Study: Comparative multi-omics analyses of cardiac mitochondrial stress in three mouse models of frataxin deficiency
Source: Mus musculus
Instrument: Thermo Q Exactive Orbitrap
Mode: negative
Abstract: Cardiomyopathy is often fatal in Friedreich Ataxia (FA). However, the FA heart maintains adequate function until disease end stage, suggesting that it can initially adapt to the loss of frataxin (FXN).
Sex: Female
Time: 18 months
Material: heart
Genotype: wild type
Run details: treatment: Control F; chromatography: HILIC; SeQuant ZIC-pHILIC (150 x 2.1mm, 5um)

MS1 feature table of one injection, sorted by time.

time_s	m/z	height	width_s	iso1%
656	83.014	3.0e4	19	-
656	162.077	2.9e4	12	-
657	321.130	1.5e5	11	-
657	72.009	1.3e5	13	-
657	85.029	1.2e5	37	-
657	140.012	9.2e4	5	-
657	302.055	6.8e4	13	-
657	130.014	6.1e4	20	-
657	387.041	5.3e4	8	-
657	104.032	5.0e4	8	-
657	204.015	4.9e4	19	-
657	199.170	4.7e4	164	-
657	235.039	4.6e4	7	-
657	134.865	4.6e4	11	-
657	207.008	4.4e4	24	-
657	104.039	3.5e4	5	-
657	106.039	3.5e4	7	-
657	144.006	2.7e4	11	-
658	423.033	1.6e5	10	-
658	421.035	1.4e5	11	-
658	212.062	1.4e5	7	-
658	327.087	8.8e4	12	-
658	236.078	7.5e4	12	-
658	86.025	6.5e4	79	-
658	357.141	6.3e4	11	-
658	558.064	5.3e4	14	-
658	330.131	4.5e4	17	-
658	293.099	4.5e4	6	-
658	406.023	4.3e4	7	-
658	193.035	4.2e4	13	-
658	194.956	3.5e4	8	-
658	239.140	3.0e4	10	-
660	256.012	1.5e5	8	-
660	753.085	1.2e5	8	-
660	409.051	1.1e5	7	-
660	191.056	8.5e4	420	-
660	406.011	7.5e4	10	-
660	281.027	7.3e4	10	-
660	154.026	6.0e4	32	-
660	142.014	4.3e4	46	-
660	263.035	4.2e4	109	-
660	73.905	4.0e4	11	-
660	233.030	3.1e4	10	-
660	176.981	3.0e4	19	-
661	444.033	1.7e5	15	-
661	715.101	1.3e5	17	24
661	688.172	1.2e5	13	-
661	130.023	1.1e5	23	-
661	343.082	8.1e4	12	-
661	401.087	7.6e4	24	-
661	818.134	5.6e4	7	-
661	436.051	5.5e4	8	-
661	99.020	5.4e4	414	-
661	314.064	5.3e4	8	-
661	202.072	4.9e4	23	-
661	686.099	4.8e4	7	-
661	250.093	4.3e4	12	-
661	114.030	3.3e4	11	-
661	196.061	3.2e4	14	-
661	108.012	3.1e4	6	-
662	78.958	1.5e5	6	-
662	78.957	8.9e4	6	-
662	77.128	5.8e4	5	-
662	169.050	3.4e4	32	-
662	148.044	2.6e4	10	-
662	218.103	2.6e4	5	-
663	556.093	1.6e5	13	23
663	77.015	1.5e5	12	-
663	73.793	1.3e5	13	-
663	384.030	8.8e4	10	-
663	179.997	6.4e4	28	-
663	73.905	6.2e4	11	-
663	272.944	3.6e4	5	-
663	583.141	3.5e4	5	-
664	272.045	1.7e5	18	-
664	299.037	1.0e5	11	-
664	542.114	6.9e4	19	-
664	346.943	3.0e4	11	-
665	345.178	3.4e4	11	-
667	78.957	1.1e5	10	-
667	78.959	4.4e4	20	-
667	165.056	4.3e4	12	-
667	596.117	3.4e4	7	-
667	155.010	1.8e4	5	-
667	162.056	1.7e4	8	-
667	86.767	1.5e4	6	-
668	218.035	1.5e5	12	-
668	633.123	1.1e5	13	23
668	249.055	9.7e4	14	-
668	504.045	4.6e4	18	-
668	129.032	3.4e4	14	-
668	180.041	3.1e4	6	-
668	134.042	3.1e4	7	-
668	125.044	2.8e4	18	-
669	420.549	1.2e5	14	-
669	227.202	5.6e4	29	-
669	356.104	5.6e4	13	-
669	138.056	4.8e4	52	-
669	192.030	3.7e4	23	-
670	76.012	2.7e4	18	-
671	876.184	9.4e4	10	-
671	724.177	8.5e4	12	37
671	220.032	4.8e4	13	-
671	72.573	3.7e4	11	-
671	114.030	3.1e4	22	-
673	180.030	4.6e4	50	-
673	117.075	3.3e4	16	-
673	205.035	2.8e4	13	-
673	135.056	2.5e4	7	-
673	139.023	2.3e4	8	-
674	401.130	5.0e4	18	-
674	221.067	4.5e4	48	-
674	288.056	3.0e4	13	-
674	122.985	2.9e4	8	-
674	190.051	2.5e4	11	-
674	144.992	2.4e4	13	-
674	89.002	2.2e4	62	-
674	140.986	2.1e4	13	-
674	113.026	2.1e4	14	-
675	72.574	7.7e4	8	-
675	341.109	6.9e4	20	-
675	171.139	5.2e4	65	-
675	101.036	4.2e4	16	-
675	203.023	4.0e4	82	-
675	297.022	3.8e4	12	-
675	388.001	3.2e4	5	-
675	192.066	3.1e4	17	-
675	421.051	2.9e4	12	-
675	158.127	2.7e4	17	-
675	195.041	2.5e4	18	-
676	233.155	7.5e4	387	-
676	671.157	7.3e4	11	-
676	836.204	6.1e4	8	-
676	285.022	5.7e4	13	-
676	189.030	4.5e4	60	-
676	88.012	2.4e4	24	-
676	81.289	2.1e4	5	-
677	489.142	6.7e4	10	-
677	121.041	4.0e4	18	-
677	94.981	3.0e4	18	-
677	202.026	2.9e4	12	-
677	404.044	2.4e4	7	-
677	97.029	2.2e4	16	-
677	116.043	2.0e4	6	-
677	148.023	2.0e4	11	-
677	403.060	2.0e4	11	-
677	110.001	1.9e4	11	-
677	171.030	1.9e4	22	-
679	643.117	1.2e5	16	-
679	134.000	7.8e4	91	-
679	243.098	5.7e4	16	-
679	167.046	5.6e4	383	-
679	76.521	5.5e4	14	-
679	99.006	5.1e4	18	-
679	127.999	4.9e4	10	-
679	960.222	3.8e4	8	59
679	89.007	3.4e4	23	-
679	278.034	3.0e4	16	-
679	89.047	2.5e4	30	-
679	796.226	2.2e4	6	-
679	170.082	2.0e4	17	-
679	199.072	1.7e4	8	-
680	498.103	9.7e4	12	-
680	318.077	5.2e4	18	-
680	218.006	4.3e4	20	-
680	151.999	3.4e4	10	-
680	163.004	2.9e4	23	-
680	181.025	2.7e4	28	-
680	187.010	2.7e4	12	-
680	241.012	2.7e4	5	-
680	148.015	2.4e4	13	-
680	191.035	2.3e4	11	-
680	169.098	1.7e4	8	-
680	191.046	1.6e4	10	-
681	635.142	1.2e5	10	19
681	356.059	1.1e5	17	-
681	106.005	1.1e5	170	-
681	675.121	9.3e4	16	-
681	631.177	7.1e4	11	-
681	406.001	6.4e4	11	-
681	329.062	3.8e4	12	-
681	982.204	3.4e4	10	-
681	112.056	2.8e4	12	-
681	149.035	2.6e4	16	-
681	169.025	2.3e4	13	-
682	644.120	3.1e4	11	-
682	254.015	3.0e4	10	-
682	173.118	2.5e4	31	-
682	334.125	2.1e4	11	-
682	108.996	2.1e4	11	-
682	127.076	2.0e4	13	-
683	272.089	1.1e5	18	-
683	404.054	4.1e4	14	-
683	305.933	3.5e4	12	-
683	388.100	2.6e4	12	-
683	106.041	1.9e4	10	-
685	174.017	1.1e5	11	-
685	488.162	6.7e4	6	-
685	253.057	3.8e4	12	-
685	558.064	3.5e4	8	-
